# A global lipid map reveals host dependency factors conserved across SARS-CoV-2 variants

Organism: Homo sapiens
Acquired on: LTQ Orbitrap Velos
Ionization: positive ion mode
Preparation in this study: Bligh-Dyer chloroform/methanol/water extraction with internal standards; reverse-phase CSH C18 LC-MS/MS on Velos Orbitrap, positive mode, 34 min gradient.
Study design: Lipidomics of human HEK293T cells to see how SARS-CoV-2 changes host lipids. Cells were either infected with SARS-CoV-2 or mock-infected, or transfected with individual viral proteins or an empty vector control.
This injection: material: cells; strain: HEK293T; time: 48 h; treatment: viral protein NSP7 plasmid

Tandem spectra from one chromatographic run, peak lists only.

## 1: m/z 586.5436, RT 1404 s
{"peaks": [[112.993, 38], [184.075, 100], [229.885, 45], [235.938, 36], [264.272, 50], [311.302, 39], [323.999, 43], [361.385, 39], [434.793, 46], [436.698, 43], [442.942, 40]]}

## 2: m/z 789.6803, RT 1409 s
{"peaks": [[184.002, 100], [185.001, 28], [186.006, 9], [770.763, 4], [771.690, 15]]}

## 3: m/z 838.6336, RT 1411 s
{"peaks": [[655.549, 14], [777.720, 4], [778.893, 30], [779.854, 100]]}

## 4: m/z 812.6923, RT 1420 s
{"peaks": [[146.983, 10], [165.816, 4], [183.187, 3], [184.074, 100], [201.841, 3], [208.000, 12], [264.271, 6], [265.276, 9], [385.984, 3], [451.537, 3], [519.056, 3], [605.564, 5], [663.329, 3], [753.569, 7]]}

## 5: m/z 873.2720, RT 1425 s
{"peaks": [[120.967, 43], [146.983, 29], [164.009, 87], [184.074, 17], [309.281, 6], [360.421, 5], [400.901, 7], [423.386, 12], [539.782, 5], [595.869, 6], [689.594, 5], [709.618, 30], [710.621, 24], [731.599, 100], [732.603, 66], [788.552, 11], [790.557, 5], [791.580, 9], [813.580, 20], [814.586, 9], [829.576, 14], [830.582, 6]]}

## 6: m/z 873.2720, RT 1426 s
{"peaks": [[687.701, 6], [731.622, 81], [732.630, 38], [749.626, 7], [750.767, 3], [788.627, 6], [790.728, 19], [791.672, 8], [813.000, 12], [813.618, 56], [814.595, 41], [815.611, 4], [829.564, 100], [830.575, 44], [854.599, 3], [855.455, 4]]}

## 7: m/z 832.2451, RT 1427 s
{"peaks": [[184.001, 3], [221.063, 4], [266.996, 11], [281.048, 26], [341.017, 6], [355.074, 100], [414.982, 5], [429.089, 12], [503.108, 13], [577.175, 4], [788.688, 4]]}

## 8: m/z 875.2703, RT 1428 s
{"peaks": [[184.073, 90], [185.128, 9], [504.505, 5], [550.488, 21], [551.497, 5], [562.142, 3], [564.662, 11], [689.763, 14], [690.726, 23], [691.830, 7], [692.566, 7], [733.913, 11], [789.732, 7], [790.725, 26], [792.787, 3], [803.745, 4], [807.590, 4], [814.985, 14], [815.697, 100], [816.824, 61], [831.677, 26], [856.828, 7]]}

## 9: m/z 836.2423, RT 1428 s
{"peaks": [[146.983, 22], [149.046, 7], [167.056, 3], [184.074, 4], [221.085, 4], [225.045, 4], [239.096, 6], [287.009, 4], [299.063, 7], [300.063, 4], [301.060, 7], [355.072, 7], [356.073, 7], [357.069, 14], [358.069, 6], [359.067, 4], [361.029, 4], [417.037, 4], [652.603, 100], [653.607, 35], [776.596, 38], [777.596, 17]]}

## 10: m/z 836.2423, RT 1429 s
{"peaks": [[355.059, 5], [356.094, 5], [357.061, 9], [358.148, 3], [652.681, 5], [776.009, 8], [776.635, 100], [777.596, 56]]}

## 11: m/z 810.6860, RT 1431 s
{"peaks": [[111.117, 3], [120.967, 10], [133.086, 7], [146.983, 100], [164.009, 18], [184.074, 43], [185.078, 8], [208.000, 8], [247.205, 6], [262.254, 19], [264.269, 6], [280.265, 6], [291.234, 6], [467.250, 4], [605.547, 19], [626.590, 19], [627.525, 21], [627.608, 54], [647.601, 16], [669.579, 9], [750.585, 8], [751.580, 57]]}

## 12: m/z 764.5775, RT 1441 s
{"peaks": [[146.983, 32], [600.610, 3], [640.604, 100]]}

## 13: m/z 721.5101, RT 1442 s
{"peaks": [[103.024, 4], [156.043, 4], [184.075, 100], [185.078, 18], [189.055, 4], [212.939, 4], [301.284, 4], [324.872, 5], [401.799, 5], [437.209, 5], [465.238, 5], [467.085, 4], [551.823, 5], [623.192, 5], [635.081, 4], [679.130, 5]]}

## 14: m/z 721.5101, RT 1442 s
{"peaks": [[184.046, 100], [185.114, 18], [185.961, 6], [274.281, 6], [435.474, 7], [437.291, 33], [465.381, 17], [491.391, 5], [523.460, 8], [554.372, 6], [580.615, 16], [597.714, 15], [623.662, 27], [633.477, 8], [639.748, 10], [660.679, 7], [661.732, 21], [663.653, 6], [687.609, 8], [702.884, 20], [703.626, 38], [704.516, 7]]}

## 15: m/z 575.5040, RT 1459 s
{"peaks": [[121.038, 15], [135.126, 38], [149.101, 16], [219.263, 16], [237.221, 100], [247.266, 14], [264.314, 15], [265.237, 73], [309.345, 13], [311.235, 9], [320.229, 16], [323.158, 20], [339.206, 14], [449.495, 7], [463.729, 7], [493.425, 12], [501.362, 36], [515.497, 11], [517.701, 12], [531.568, 8], [557.631, 69], [558.547, 14]]}

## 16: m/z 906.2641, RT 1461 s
{"peaks": [[149.045, 35], [167.057, 23], [221.086, 42], [225.044, 46], [239.097, 56], [281.053, 22], [285.011, 29], [299.064, 58], [324.989, 8], [335.716, 9], [341.020, 22], [344.980, 9], [355.072, 87], [359.030, 100], [415.039, 21], [419.004, 22], [429.091, 29], [437.728, 9], [475.011, 11], [666.410, 9], [818.825, 10], [833.932, 9]]}

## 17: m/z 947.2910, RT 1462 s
{"peaks": [[230.859, 39], [305.317, 21], [371.225, 24], [503.568, 28], [535.692, 25], [558.491, 23], [581.350, 21], [589.693, 25], [662.434, 23], [801.550, 30], [803.541, 22], [824.707, 25], [829.901, 27], [886.737, 53], [887.538, 41], [888.561, 57], [909.932, 29], [911.772, 42], [914.641, 30], [928.958, 100], [929.849, 78], [930.763, 34]]}

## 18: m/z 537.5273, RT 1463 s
{"peaks": [[99.101, 14], [113.129, 14], [123.127, 10], [125.075, 6], [127.132, 17], [137.161, 9], [139.159, 3], [141.102, 23], [151.173, 9], [155.153, 27], [165.170, 4], [169.097, 27], [183.213, 10], [225.220, 50], [239.187, 22], [257.224, 9], [263.280, 44], [280.286, 8], [281.262, 100], [297.263, 52], [297.933, 3], [299.231, 4]]}

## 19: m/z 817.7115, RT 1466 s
{"peaks": [[184.031, 100], [185.014, 19], [185.983, 6], [798.627, 20], [799.668, 15]]}

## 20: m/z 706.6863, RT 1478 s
{"peaks": [[184.108, 58], [342.407, 12], [440.355, 10], [507.524, 10], [551.816, 12], [563.568, 7], [565.632, 13], [579.606, 25], [580.423, 100], [589.663, 8], [603.465, 7], [604.440, 11], [630.748, 46], [634.728, 22], [646.638, 34], [648.744, 52], [649.838, 10], [650.720, 13], [670.970, 11], [675.725, 59], [688.679, 54], [689.701, 24]]}

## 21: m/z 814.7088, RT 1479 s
{"peaks": [[184.075, 100], [264.270, 20], [265.273, 19], [266.279, 6], [279.099, 3], [437.204, 3], [491.373, 3], [644.033, 4]]}

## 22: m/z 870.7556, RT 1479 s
{"peaks": [[184.025, 12], [632.731, 15], [650.698, 7], [794.672, 100], [811.591, 5], [812.623, 35]]}

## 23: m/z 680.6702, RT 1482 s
{"peaks": [[278.249, 9], [282.223, 5], [289.137, 6], [293.291, 10], [319.315, 6], [330.353, 16], [332.060, 12], [359.267, 7], [383.150, 6], [535.693, 6], [595.532, 9], [604.679, 54], [607.440, 5], [618.544, 6], [620.620, 6], [622.627, 45], [623.727, 6], [627.653, 10], [644.735, 14], [661.698, 6], [662.746, 100], [663.509, 70]]}

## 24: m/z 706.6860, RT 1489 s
{"peaks": [[134.953, 4], [183.104, 4], [184.074, 100], [188.112, 5], [454.224, 8], [522.126, 6], [533.888, 5], [570.975, 5], [580.370, 9], [645.447, 5]]}

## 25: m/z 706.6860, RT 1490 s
{"peaks": [[184.029, 48], [280.151, 4], [357.418, 4], [366.318, 5], [440.458, 4], [450.370, 4], [454.346, 4], [468.537, 7], [496.773, 5], [565.531, 18], [579.422, 16], [580.493, 66], [581.533, 4], [624.808, 4], [630.687, 8], [634.656, 12], [646.643, 4], [648.618, 12], [670.841, 8], [675.651, 100], [688.697, 61], [689.984, 4]]}

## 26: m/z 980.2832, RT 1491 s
{"peaks": [[149.046, 54], [167.056, 34], [202.969, 4], [221.085, 52], [225.044, 55], [239.096, 61], [281.053, 33], [285.010, 27], [295.105, 7], [299.063, 100], [299.093, 4], [341.019, 24], [344.978, 18], [355.072, 83], [359.030, 100], [400.989, 10], [415.039, 40], [418.999, 14], [429.092, 19], [467.932, 4], [557.229, 4], [615.320, 4]]}

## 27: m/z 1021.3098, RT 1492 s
{"peaks": [[606.431, 9], [647.571, 12], [683.376, 9], [712.752, 20], [724.513, 11], [732.715, 17], [817.767, 10], [838.907, 14], [839.866, 25], [880.790, 13], [890.687, 9], [906.688, 12], [923.051, 8], [938.020, 9], [963.841, 100], [964.677, 36], [973.644, 11], [975.281, 24], [985.315, 22], [988.750, 8], [1004.033, 27], [1004.745, 70]]}

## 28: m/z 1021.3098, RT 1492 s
{"peaks": [[427.278, 20], [711.812, 22], [712.687, 33], [738.687, 32], [754.370, 28], [807.716, 32], [825.718, 32], [875.785, 21], [879.634, 46], [893.788, 40], [926.019, 33], [931.921, 21], [936.559, 39], [938.679, 45], [945.160, 29], [952.806, 23], [961.870, 100], [962.925, 32], [984.229, 20], [988.829, 25], [1002.923, 63], [1003.950, 29]]}

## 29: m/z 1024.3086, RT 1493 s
{"peaks": [[229.215, 6], [305.166, 3], [390.982, 4], [436.385, 5], [440.199, 6], [600.589, 5], [608.444, 13], [771.734, 3], [787.549, 8], [840.754, 22], [880.815, 10], [905.783, 9], [906.520, 5], [964.087, 4], [964.808, 100], [965.765, 47], [966.707, 10], [981.024, 4], [994.762, 4], [996.763, 6], [1005.852, 10], [1006.781, 13]]}

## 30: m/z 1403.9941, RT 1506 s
{"peaks": [[795.431, 35], [797.533, 34], [818.663, 27], [823.738, 34], [825.424, 29], [837.625, 46], [856.511, 66], [857.563, 100], [865.601, 91], [871.773, 9], [897.098, 69], [965.653, 10], [1099.523, 28], [1133.857, 38], [1135.515, 10], [1242.111, 37], [1284.135, 28], [1361.069, 60]]}

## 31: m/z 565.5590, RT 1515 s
{"peaks": [[113.092, 23], [123.074, 8], [127.085, 20], [137.134, 7], [141.061, 21], [151.041, 7], [155.106, 29], [165.113, 7], [169.104, 33], [183.163, 29], [197.195, 21], [211.211, 11], [239.173, 22], [253.168, 42], [257.275, 14], [281.317, 14], [291.265, 30], [297.342, 54], [309.225, 100], [310.325, 3], [327.404, 4]]}

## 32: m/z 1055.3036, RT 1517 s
{"peaks": [[149.046, 53], [167.056, 30], [184.075, 33], [221.086, 53], [222.087, 12], [225.044, 59], [226.046, 15], [239.097, 53], [240.098, 16], [281.051, 30], [282.054, 14], [285.011, 44], [299.063, 100], [300.065, 52], [341.021, 16], [344.978, 20], [355.072, 92], [356.073, 43], [359.030, 67], [360.032, 33], [415.034, 25], [416.039, 23]]}

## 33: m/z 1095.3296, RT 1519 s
{"peaks": [[430.430, 36], [468.523, 34], [786.257, 52], [787.646, 38], [811.689, 29], [814.861, 30], [894.781, 30], [925.858, 46], [951.740, 36], [952.977, 42], [956.458, 52], [958.301, 49], [980.840, 41], [1015.190, 99], [1027.198, 66], [1035.717, 66], [1038.067, 33], [1056.029, 100], [1058.709, 44], [1075.089, 56], [1077.725, 53], [1079.289, 55]]}

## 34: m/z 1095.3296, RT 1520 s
{"peaks": [[393.855, 28], [486.469, 37], [491.272, 22], [527.352, 15], [627.829, 16], [723.914, 22], [729.486, 22], [731.587, 20], [738.769, 22], [785.813, 15], [875.813, 30], [890.988, 16], [1011.777, 15], [1013.688, 15], [1035.356, 31], [1036.944, 56], [1037.763, 41], [1052.266, 15], [1056.677, 15], [1067.789, 15], [1075.999, 42], [1077.388, 100]]}

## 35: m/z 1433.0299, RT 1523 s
{"peaks": [[296.853, 10], [435.221, 11], [561.495, 22], [704.355, 14], [825.322, 13], [826.424, 18], [839.287, 10], [843.775, 52], [853.519, 40], [854.539, 10], [857.374, 49], [858.447, 26], [871.455, 45], [872.564, 44], [885.729, 100], [889.451, 16], [894.596, 10], [912.632, 22], [1039.719, 14], [1063.955, 11], [1152.799, 13], [1414.669, 24]]}

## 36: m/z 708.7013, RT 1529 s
{"peaks": [[184.156, 8], [186.007, 6], [243.204, 10], [295.336, 7], [409.335, 9], [413.491, 10], [508.482, 3], [520.535, 4], [562.787, 3], [585.682, 5], [631.778, 9], [632.776, 57], [633.481, 4], [634.396, 9], [640.587, 5], [650.516, 100], [652.372, 4], [672.692, 24], [675.828, 38], [676.882, 6], [690.694, 43], [691.559, 13]]}

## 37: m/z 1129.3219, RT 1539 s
{"peaks": [[149.046, 66], [167.056, 39], [221.086, 68], [225.044, 72], [226.045, 18], [239.097, 87], [240.097, 22], [281.054, 27], [285.012, 41], [299.064, 91], [300.063, 33], [301.061, 24], [341.022, 18], [355.072, 81], [356.072, 42], [357.070, 27], [359.030, 100], [360.032, 35], [361.028, 31], [415.040, 17], [417.040, 18], [419.000, 17]]}

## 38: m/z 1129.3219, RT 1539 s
{"peaks": [[149.046, 71], [167.057, 41], [221.086, 70], [222.087, 20], [225.044, 80], [226.044, 18], [239.096, 75], [240.097, 21], [281.053, 30], [285.011, 48], [299.063, 100], [300.064, 29], [341.018, 28], [344.978, 15], [355.072, 84], [356.073, 47], [359.030, 97], [360.031, 36], [400.990, 13], [415.040, 26], [416.038, 16], [429.090, 20]]}

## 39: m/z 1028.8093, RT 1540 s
{"peaks": [[445.339, 11], [504.375, 40], [683.714, 13], [684.762, 7], [746.663, 39], [748.686, 8], [764.638, 100], [774.982, 12], [845.827, 21], [895.073, 6], [897.140, 7], [946.301, 6], [946.972, 18], [966.154, 11], [967.560, 8], [968.950, 59], [969.876, 29], [982.878, 16], [999.062, 26], [1009.490, 9], [1010.254, 14], [1011.106, 33]]}

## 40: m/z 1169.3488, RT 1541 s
{"peaks": [[595.326, 20], [699.514, 21], [770.821, 27], [835.469, 28], [861.915, 30], [867.414, 19], [879.914, 26], [888.335, 48], [889.364, 39], [947.742, 21], [1050.970, 78], [1051.881, 69], [1068.791, 83], [1079.669, 29], [1084.402, 27], [1085.882, 34], [1109.694, 53], [1110.474, 32], [1133.612, 18], [1151.877, 43], [1152.766, 100], [1161.669, 50]]}

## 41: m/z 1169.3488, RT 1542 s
{"peaks": [[433.299, 18], [583.269, 15], [585.173, 18], [621.769, 15], [695.088, 23], [726.603, 31], [798.726, 19], [821.724, 16], [899.552, 19], [928.769, 23], [938.994, 17], [963.574, 30], [1006.373, 17], [1015.528, 28], [1024.610, 52], [1050.913, 64], [1052.160, 98], [1110.723, 25], [1133.014, 22], [1150.989, 74], [1152.073, 100], [1153.005, 24]]}

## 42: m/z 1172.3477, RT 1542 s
{"peaks": [[353.690, 11], [553.482, 11], [570.515, 12], [585.539, 14], [595.364, 13], [602.230, 12], [627.978, 14], [808.888, 15], [815.835, 13], [822.585, 21], [919.536, 35], [970.492, 18], [972.940, 11], [1030.632, 31], [1082.895, 13], [1089.899, 25], [1096.725, 18], [1112.156, 19], [1135.941, 55], [1140.639, 15], [1153.871, 100], [1154.999, 19]]}

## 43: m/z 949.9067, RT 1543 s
{"peaks": [[268.302, 8], [338.308, 17], [399.361, 100], [605.602, 72]]}

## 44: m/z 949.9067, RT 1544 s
{"peaks": [[399.386, 57], [399.998, 69], [605.712, 100], [606.400, 42], [931.860, 3]]}

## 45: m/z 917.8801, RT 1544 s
{"peaks": [[268.302, 5], [338.307, 9], [367.334, 100], [605.602, 43], [917.881, 37]]}

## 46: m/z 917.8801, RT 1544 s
{"peaks": [[605.857, 100], [899.819, 15]]}

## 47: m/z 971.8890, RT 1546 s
{"peaks": [[840.974, 5], [896.119, 3], [940.062, 100], [941.035, 42], [954.076, 4], [955.039, 3]]}

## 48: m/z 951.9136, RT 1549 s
{"peaks": [[132.066, 4], [184.075, 5], [268.302, 9], [269.305, 6], [338.307, 16], [339.311, 15], [340.313, 5], [399.361, 83], [400.364, 100], [401.366, 38], [605.601, 21], [606.605, 65], [607.608, 73], [951.915, 9]]}

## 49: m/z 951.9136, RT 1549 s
{"peaks": [[399.336, 58], [400.348, 68], [401.335, 24], [605.631, 29], [606.627, 97], [607.590, 100], [933.740, 4]]}

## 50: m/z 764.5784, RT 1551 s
{"peaks": [[184.004, 8], [268.313, 4], [448.348, 3], [482.549, 7], [497.540, 25], [521.458, 7], [579.638, 5], [623.508, 9], [640.709, 7], [663.521, 11], [677.692, 6], [679.497, 4], [682.415, 4], [704.856, 5], [706.652, 17], [721.544, 6], [729.616, 11], [745.579, 26], [746.499, 100], [747.561, 14], [748.550, 7], [764.570, 57]]}

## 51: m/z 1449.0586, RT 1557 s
{"peaks": [[575.310, 29], [577.317, 14], [717.401, 21], [827.357, 22], [845.386, 38], [848.685, 20], [852.595, 16], [853.585, 60], [854.578, 32], [855.631, 44], [856.513, 45], [871.442, 100], [872.641, 71], [873.685, 89], [874.585, 74], [880.521, 27], [881.563, 18], [882.464, 21], [899.553, 21], [900.565, 21], [1191.968, 24], [1431.337, 15]]}

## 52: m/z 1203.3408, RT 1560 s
{"peaks": [[265.077, 8], [266.988, 12], [281.048, 62], [282.073, 14], [283.130, 13], [324.990, 13], [326.093, 8], [326.964, 8], [341.057, 53], [342.087, 20], [342.986, 12], [355.068, 86], [356.112, 34], [357.072, 32], [415.114, 12], [429.063, 100], [430.062, 53], [431.096, 34], [502.987, 48], [504.134, 31], [505.221, 26], [1171.239, 10]]}

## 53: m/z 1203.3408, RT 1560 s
{"peaks": [[149.046, 63], [167.057, 48], [221.086, 79], [222.087, 17], [225.044, 83], [226.046, 23], [239.096, 83], [240.099, 18], [281.052, 39], [285.011, 43], [299.063, 99], [300.064, 31], [341.018, 24], [344.976, 26], [355.072, 73], [356.074, 29], [359.030, 100], [360.031, 36], [415.040, 31], [416.040, 16], [418.999, 15], [429.094, 18]]}

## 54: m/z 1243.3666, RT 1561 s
{"peaks": [[473.818, 16], [763.723, 19], [855.843, 14], [884.544, 28], [895.996, 18], [896.897, 27], [904.578, 20], [905.445, 19], [906.668, 24], [923.156, 26], [924.098, 49], [1028.040, 18], [1051.994, 21], [1159.727, 15], [1176.200, 14], [1186.269, 13], [1187.086, 13], [1188.938, 13], [1199.977, 14], [1224.929, 19], [1226.225, 100], [1227.109, 97]]}

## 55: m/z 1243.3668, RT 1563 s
{"peaks": [[802.609, 16], [889.641, 16], [903.380, 35], [904.546, 48], [922.640, 30], [923.874, 13], [960.624, 31], [986.826, 13], [1029.298, 19], [1111.599, 22], [1168.999, 17], [1184.075, 22], [1185.642, 17], [1187.147, 11], [1207.001, 30], [1207.858, 17], [1209.111, 13], [1210.754, 12], [1223.798, 32], [1225.016, 100], [1226.114, 43], [1227.031, 21]]}

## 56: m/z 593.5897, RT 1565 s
{"peaks": [[113.105, 17], [127.157, 30], [155.119, 25], [169.178, 40], [197.244, 17], [211.103, 11], [263.326, 27], [281.234, 88], [291.327, 11], [295.356, 13], [297.300, 20], [309.321, 100], [310.306, 20], [319.365, 28], [325.401, 20], [327.408, 29], [337.398, 28], [339.408, 12], [353.313, 70], [511.373, 14], [574.946, 14], [575.718, 27]]}

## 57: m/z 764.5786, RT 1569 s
{"peaks": [[465.419, 42], [493.460, 100], [495.501, 12], [519.449, 16], [521.498, 27], [547.491, 46], [575.630, 36], [603.590, 5], [745.626, 20], [746.630, 30], [747.706, 24]]}

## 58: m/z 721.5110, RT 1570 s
{"peaks": [[184.055, 100], [338.421, 18], [397.351, 48], [437.272, 24], [465.344, 39], [492.361, 18], [531.388, 19], [533.330, 22], [581.547, 30], [595.418, 75], [597.610, 27], [623.610, 48], [635.978, 16], [639.575, 20], [661.030, 16], [661.736, 40], [662.590, 18], [663.627, 42], [673.389, 23], [702.903, 79], [703.738, 96], [704.433, 28]]}

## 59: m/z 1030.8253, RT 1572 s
{"peaks": [[504.391, 19], [707.542, 10], [727.166, 8], [748.580, 28], [766.571, 57], [774.630, 10], [847.721, 17], [912.593, 11], [914.735, 12], [948.792, 100], [962.718, 33], [970.151, 11], [970.851, 17], [971.824, 15], [973.742, 7], [986.185, 7], [987.112, 9], [995.879, 12], [997.779, 9], [1000.902, 14], [1012.276, 26], [1013.771, 18]]}

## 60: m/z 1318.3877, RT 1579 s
{"peaks": [[1056.264, 18], [1088.001, 28], [1259.238, 100], [1260.453, 60], [1283.034, 22], [1299.906, 79], [1300.550, 75], [1302.938, 14]]}

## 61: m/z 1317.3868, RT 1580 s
{"peaks": [[655.701, 11], [739.251, 12], [962.908, 24], [1035.823, 28], [1060.865, 9], [1115.667, 18], [1185.775, 20], [1217.203, 17], [1224.722, 45], [1232.713, 39], [1236.903, 27], [1252.052, 11], [1281.177, 21], [1282.195, 23], [1285.905, 4], [1299.200, 100], [1300.598, 25], [1301.462, 25]]}

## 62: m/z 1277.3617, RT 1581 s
{"peaks": [[267.014, 17], [281.003, 44], [282.075, 17], [282.964, 24], [327.041, 17], [341.042, 41], [343.064, 23], [355.102, 100], [356.046, 68], [356.989, 51], [358.073, 26], [429.161, 58], [430.089, 62], [431.042, 57], [432.076, 28], [503.210, 46], [504.226, 41], [505.204, 35], [580.115, 18], [994.681, 17], [1001.633, 14], [1245.932, 21]]}

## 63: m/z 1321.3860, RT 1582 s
{"peaks": [[521.340, 37], [771.433, 100], [924.523, 9], [1179.015, 9], [1261.123, 18], [1264.799, 14], [1268.028, 49], [1268.841, 13], [1280.921, 40], [1303.141, 58], [1307.565, 8]]}
